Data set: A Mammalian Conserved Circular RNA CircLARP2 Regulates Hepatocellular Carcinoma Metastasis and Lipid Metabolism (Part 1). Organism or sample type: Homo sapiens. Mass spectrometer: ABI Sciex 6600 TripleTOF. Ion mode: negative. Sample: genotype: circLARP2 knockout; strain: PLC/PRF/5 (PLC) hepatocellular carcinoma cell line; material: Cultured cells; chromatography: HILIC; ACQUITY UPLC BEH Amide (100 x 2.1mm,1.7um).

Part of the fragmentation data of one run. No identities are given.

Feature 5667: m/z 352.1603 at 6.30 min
m/z:41.999, relInt:250
m/z:78.959, relInt:999
m/z:94.980, relInt:250
m/z:99.006, relInt:250
m/z:110.074, relInt:500
m/z:113.038, relInt:250
m/z:130.084, relInt:250
m/z:131.040, relInt:500
m/z:131.078, relInt:250
m/z:152.993, relInt:500
m/z:154.062, relInt:500
m/z:155.038, relInt:250
m/z:155.059, relInt:250
m/z:165.029, relInt:250
m/z:168.039, relInt:999
m/z:207.130, relInt:500
m/z:242.071, relInt:999
m/z:242.090, relInt:749

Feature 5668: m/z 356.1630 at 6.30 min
m/z:78.956, relInt:250
m/z:114.056, relInt:999
m/z:115.061, relInt:250
m/z:125.069, relInt:250
m/z:127.048, relInt:250
m/z:145.107, relInt:250
m/z:152.998, relInt:500
m/z:168.041, relInt:500
m/z:180.115, relInt:250
m/z:181.093, relInt:250
m/z:188.933, relInt:250
m/z:224.086, relInt:250
m/z:242.081, relInt:250
m/z:270.185, relInt:250
m/z:270.202, relInt:250

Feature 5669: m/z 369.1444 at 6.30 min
m/z:41.998, relInt:100
m/z:68.049, relInt:199
m/z:78.961, relInt:199
m/z:104.037, relInt:100
m/z:113.069, relInt:299
m/z:114.056, relInt:999
m/z:127.087, relInt:100
m/z:146.043, relInt:100
m/z:152.998, relInt:199
m/z:153.073, relInt:199
m/z:168.044, relInt:199
m/z:168.052, relInt:199
m/z:171.071, relInt:199
m/z:210.089, relInt:199
m/z:242.079, relInt:299
m/z:281.162, relInt:299
m/z:307.142, relInt:199
m/z:325.143, relInt:299

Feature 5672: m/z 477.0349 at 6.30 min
m/z:100.044, relInt:666
m/z:119.031, relInt:333
m/z:143.045, relInt:333
m/z:152.995, relInt:333
m/z:177.032, relInt:666
m/z:179.036, relInt:333
m/z:183.084, relInt:666
m/z:185.019, relInt:333
m/z:212.134, relInt:333
m/z:223.027, relInt:333
m/z:225.028, relInt:666
m/z:235.033, relInt:333
m/z:256.129, relInt:999
m/z:256.147, relInt:666
m/z:269.000, relInt:333
m/z:269.025, relInt:666
m/z:331.086, relInt:333
m/z:395.090, relInt:333

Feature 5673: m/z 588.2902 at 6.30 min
m/z:119.033, relInt:163
m/z:157.052, relInt:82
m/z:197.096, relInt:82
m/z:242.086, relInt:245
m/z:256.129, relInt:82
m/z:269.020, relInt:82
m/z:291.094, relInt:82
m/z:331.091, relInt:482
m/z:367.196, relInt:163
m/z:529.049, relInt:82
m/z:588.285, relInt:999

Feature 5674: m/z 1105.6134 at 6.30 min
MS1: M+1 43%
m/z:331.076, relInt:500
m/z:331.096, relInt:999
m/z:1075.577, relInt:500

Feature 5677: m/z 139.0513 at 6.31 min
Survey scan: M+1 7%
m/z:54.035, relInt:999

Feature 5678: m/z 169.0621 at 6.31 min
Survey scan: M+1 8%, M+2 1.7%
m/z:41.005, relInt:500
m/z:41.999, relInt:999

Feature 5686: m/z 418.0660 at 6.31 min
m/z:54.040, relInt:189
m/z:59.012, relInt:283
m/z:78.961, relInt:189
m/z:80.962, relInt:94
m/z:80.971, relInt:94
m/z:89.022, relInt:189
m/z:100.040, relInt:377
m/z:101.025, relInt:283
m/z:119.037, relInt:377
m/z:142.052, relInt:189
m/z:153.002, relInt:189
m/z:154.062, relInt:189
m/z:168.039, relInt:189
m/z:168.050, relInt:189
m/z:197.090, relInt:999
m/z:242.075, relInt:377
m/z:268.056, relInt:189
m/z:344.155, relInt:377

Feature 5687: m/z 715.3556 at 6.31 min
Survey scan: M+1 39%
m/z:100.039, relInt:35
m/z:101.028, relInt:18
m/z:119.033, relInt:18
m/z:197.090, relInt:18
m/z:242.084, relInt:53
m/z:242.095, relInt:18
m/z:344.147, relInt:18
m/z:373.190, relInt:18
m/z:406.236, relInt:35
m/z:406.253, relInt:18
m/z:418.181, relInt:18
m/z:450.267, relInt:18
m/z:494.263, relInt:35
m/z:671.305, relInt:35
m/z:671.323, relInt:18
m/z:715.350, relInt:999

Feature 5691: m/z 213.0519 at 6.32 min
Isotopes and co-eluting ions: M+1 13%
m/z:41.997, relInt:999
m/z:42.003, relInt:333
m/z:56.050, relInt:666
m/z:74.023, relInt:333
m/z:78.959, relInt:999
m/z:107.058, relInt:333
m/z:113.035, relInt:333
m/z:114.021, relInt:333

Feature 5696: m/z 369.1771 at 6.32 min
m/z:112.041, relInt:21
m/z:113.035, relInt:21
m/z:113.072, relInt:101
m/z:114.058, relInt:123
m/z:125.021, relInt:21
m/z:134.042, relInt:32
m/z:153.061, relInt:21
m/z:161.044, relInt:21
m/z:171.078, relInt:42
m/z:179.053, relInt:21
m/z:187.043, relInt:97
m/z:189.047, relInt:32
m/z:205.056, relInt:149
m/z:207.059, relInt:42
m/z:281.159, relInt:53
m/z:325.153, relInt:85
m/z:349.086, relInt:32
m/z:367.113, relInt:999

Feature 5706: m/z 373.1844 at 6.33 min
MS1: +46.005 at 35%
m/z:131.078, relInt:28
m/z:173.102, relInt:46
m/z:187.043, relInt:104
m/z:205.058, relInt:143
m/z:329.151, relInt:28
m/z:367.110, relInt:999
m/z:368.102, relInt:37

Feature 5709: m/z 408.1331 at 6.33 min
m/z:59.018, relInt:63
m/z:61.987, relInt:127
m/z:74.023, relInt:63
m/z:83.018, relInt:63
m/z:85.009, relInt:63
m/z:100.039, relInt:127
m/z:114.052, relInt:63
m/z:126.046, relInt:63
m/z:142.055, relInt:127
m/z:154.044, relInt:63
m/z:183.067, relInt:127
m/z:183.079, relInt:253
m/z:187.049, relInt:127
m/z:204.059, relInt:127
m/z:205.058, relInt:190
m/z:247.061, relInt:317
m/z:277.075, relInt:253
m/z:307.082, relInt:999

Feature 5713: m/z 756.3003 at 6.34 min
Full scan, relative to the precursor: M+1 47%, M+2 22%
m/z:113.038, relInt:7
m/z:119.031, relInt:14
m/z:131.049, relInt:22
m/z:149.037, relInt:7
m/z:157.066, relInt:14
m/z:161.046, relInt:7
m/z:174.018, relInt:14
m/z:174.027, relInt:7
m/z:314.123, relInt:29
m/z:422.179, relInt:7
m/z:531.297, relInt:7
m/z:533.531, relInt:7
m/z:535.207, relInt:269
m/z:536.199, relInt:14
m/z:536.209, relInt:29
m/z:613.020, relInt:7
m/z:753.915, relInt:14
m/z:756.297, relInt:999

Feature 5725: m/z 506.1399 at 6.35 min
m/z:61.989, relInt:999
m/z:89.021, relInt:29
m/z:100.041, relInt:29
m/z:101.026, relInt:43
m/z:113.023, relInt:72
m/z:131.035, relInt:58
m/z:149.047, relInt:29
m/z:161.039, relInt:43
m/z:164.037, relInt:72
m/z:181.099, relInt:29
m/z:221.074, relInt:29
m/z:256.125, relInt:29
m/z:477.225, relInt:29

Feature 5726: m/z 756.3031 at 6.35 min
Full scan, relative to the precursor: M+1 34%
m/z:61.989, relInt:17
m/z:100.039, relInt:8
m/z:113.020, relInt:8
m/z:148.052, relInt:8
m/z:155.047, relInt:8
m/z:164.045, relInt:17
m/z:174.024, relInt:33
m/z:314.098, relInt:17
m/z:314.120, relInt:25
m/z:366.101, relInt:8
m/z:367.094, relInt:8
m/z:479.111, relInt:8
m/z:517.071, relInt:8
m/z:535.204, relInt:373
m/z:536.166, relInt:8
m/z:536.218, relInt:33
m/z:753.896, relInt:17
m/z:756.297, relInt:999

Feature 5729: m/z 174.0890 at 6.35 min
m/z:41.998, relInt:54
m/z:45.001, relInt:27
m/z:83.062, relInt:41
m/z:114.057, relInt:27
m/z:131.080, relInt:999

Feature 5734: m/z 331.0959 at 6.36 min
m/z:78.958, relInt:402
m/z:93.041, relInt:43
m/z:99.008, relInt:43
m/z:107.052, relInt:43
m/z:110.071, relInt:43
m/z:116.073, relInt:85
m/z:128.038, relInt:71
m/z:137.032, relInt:43
m/z:152.996, relInt:71
m/z:154.062, relInt:999
m/z:171.002, relInt:296
m/z:179.051, relInt:57
m/z:181.061, relInt:43
m/z:202.119, relInt:43
m/z:207.037, relInt:86
m/z:213.019, relInt:43
m/z:269.089, relInt:57
m/z:287.102, relInt:71

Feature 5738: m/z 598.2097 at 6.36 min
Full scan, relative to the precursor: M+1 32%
m/z:89.024, relInt:23
m/z:113.023, relInt:121
m/z:131.035, relInt:136
m/z:143.030, relInt:23
m/z:149.042, relInt:34
m/z:154.063, relInt:999
m/z:155.063, relInt:23
m/z:161.040, relInt:57
m/z:281.091, relInt:23
m/z:325.156, relInt:23
m/z:369.094, relInt:57

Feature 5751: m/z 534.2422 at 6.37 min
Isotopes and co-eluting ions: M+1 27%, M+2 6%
m/z:114.055, relInt:50
m/z:143.045, relInt:50
m/z:173.093, relInt:50
m/z:179.057, relInt:50
m/z:187.039, relInt:50
m/z:192.034, relInt:67
m/z:205.054, relInt:50
m/z:253.080, relInt:119
m/z:270.112, relInt:105
m/z:287.135, relInt:84
m/z:313.147, relInt:50
m/z:314.133, relInt:67
m/z:368.099, relInt:451
m/z:370.172, relInt:832
m/z:414.197, relInt:419
m/z:490.211, relInt:359
m/z:517.209, relInt:67
m/z:534.239, relInt:999

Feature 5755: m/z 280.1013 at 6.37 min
m/z:66.039, relInt:50
m/z:72.011, relInt:234
m/z:74.029, relInt:432
m/z:78.962, relInt:75
m/z:80.038, relInt:75
m/z:80.049, relInt:75
m/z:81.046, relInt:75
m/z:84.047, relInt:75
m/z:93.047, relInt:734
m/z:96.043, relInt:50
m/z:98.060, relInt:100
m/z:101.022, relInt:126
m/z:108.054, relInt:50
m/z:110.071, relInt:50
m/z:116.039, relInt:75
m/z:118.052, relInt:999
m/z:137.039, relInt:100
m/z:161.991, relInt:75

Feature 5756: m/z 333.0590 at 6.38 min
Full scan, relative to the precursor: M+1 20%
m/z:74.022, relInt:47
m/z:78.961, relInt:793
m/z:96.972, relInt:163
m/z:118.048, relInt:59
m/z:152.998, relInt:136
m/z:154.062, relInt:47
m/z:171.006, relInt:999
m/z:188.947, relInt:24
m/z:213.022, relInt:24
m/z:241.011, relInt:24
m/z:255.029, relInt:59
m/z:273.043, relInt:47

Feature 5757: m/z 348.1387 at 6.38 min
m/z:72.011, relInt:25
m/z:78.959, relInt:38
m/z:150.070, relInt:38
m/z:151.053, relInt:145
m/z:153.000, relInt:38
m/z:154.067, relInt:25
m/z:168.079, relInt:999
m/z:171.008, relInt:64
m/z:333.058, relInt:25

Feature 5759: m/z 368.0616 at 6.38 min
m/z:78.961, relInt:82
m/z:99.053, relInt:55
m/z:101.026, relInt:55
m/z:114.055, relInt:999
m/z:126.027, relInt:55
m/z:140.011, relInt:137
m/z:143.048, relInt:194
m/z:152.998, relInt:82
m/z:154.062, relInt:147
m/z:158.045, relInt:137
m/z:179.057, relInt:82
m/z:187.039, relInt:270
m/z:188.048, relInt:208
m/z:192.030, relInt:651
m/z:205.052, relInt:280
m/z:206.055, relInt:137
m/z:214.048, relInt:374
m/z:350.093, relInt:110

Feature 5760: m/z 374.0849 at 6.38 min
m/z:64.953, relInt:39
m/z:78.959, relInt:258
m/z:86.024, relInt:39
m/z:88.040, relInt:39
m/z:89.023, relInt:39
m/z:96.971, relInt:39
m/z:107.015, relInt:59
m/z:114.059, relInt:98
m/z:150.980, relInt:39
m/z:152.996, relInt:999
m/z:168.044, relInt:39
m/z:171.004, relInt:79
m/z:179.055, relInt:39
m/z:192.034, relInt:59
m/z:194.049, relInt:59
m/z:205.052, relInt:39
m/z:368.107, relInt:285
m/z:374.087, relInt:245

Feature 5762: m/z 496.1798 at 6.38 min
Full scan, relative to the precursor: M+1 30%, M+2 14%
m/z:71.011, relInt:28
m/z:85.031, relInt:28
m/z:89.023, relInt:28
m/z:97.029, relInt:28
m/z:101.022, relInt:28
m/z:110.070, relInt:28
m/z:119.037, relInt:28
m/z:137.037, relInt:28
m/z:140.011, relInt:28
m/z:154.065, relInt:999
m/z:155.068, relInt:42
m/z:161.044, relInt:42
m/z:179.055, relInt:28
m/z:214.048, relInt:28
m/z:221.066, relInt:28
m/z:230.987, relInt:28
m/z:242.075, relInt:28

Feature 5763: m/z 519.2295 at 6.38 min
m/z:59.016, relInt:99
m/z:89.025, relInt:99
m/z:100.039, relInt:298
m/z:101.022, relInt:99
m/z:111.052, relInt:99
m/z:114.055, relInt:765
m/z:119.036, relInt:298
m/z:137.031, relInt:99
m/z:154.064, relInt:999
m/z:179.059, relInt:99
m/z:180.061, relInt:298
m/z:183.079, relInt:298
m/z:210.123, relInt:199
m/z:214.056, relInt:298
m/z:220.083, relInt:99
m/z:254.121, relInt:298
m/z:298.144, relInt:736
m/z:475.207, relInt:199

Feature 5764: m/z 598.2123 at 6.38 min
m/z:59.013, relInt:23
m/z:85.024, relInt:23
m/z:89.020, relInt:23
m/z:89.029, relInt:23
m/z:93.042, relInt:23
m/z:101.024, relInt:23
m/z:113.026, relInt:93
m/z:114.050, relInt:23
m/z:131.033, relInt:140
m/z:149.046, relInt:46
m/z:154.064, relInt:999
m/z:155.065, relInt:23
m/z:161.046, relInt:46
m/z:214.044, relInt:93
m/z:214.058, relInt:147
m/z:215.051, relInt:46
m/z:281.084, relInt:46
m/z:598.220, relInt:46

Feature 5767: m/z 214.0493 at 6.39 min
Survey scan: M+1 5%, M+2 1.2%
m/z:78.962, relInt:999
m/z:140.016, relInt:118
m/z:153.000, relInt:31
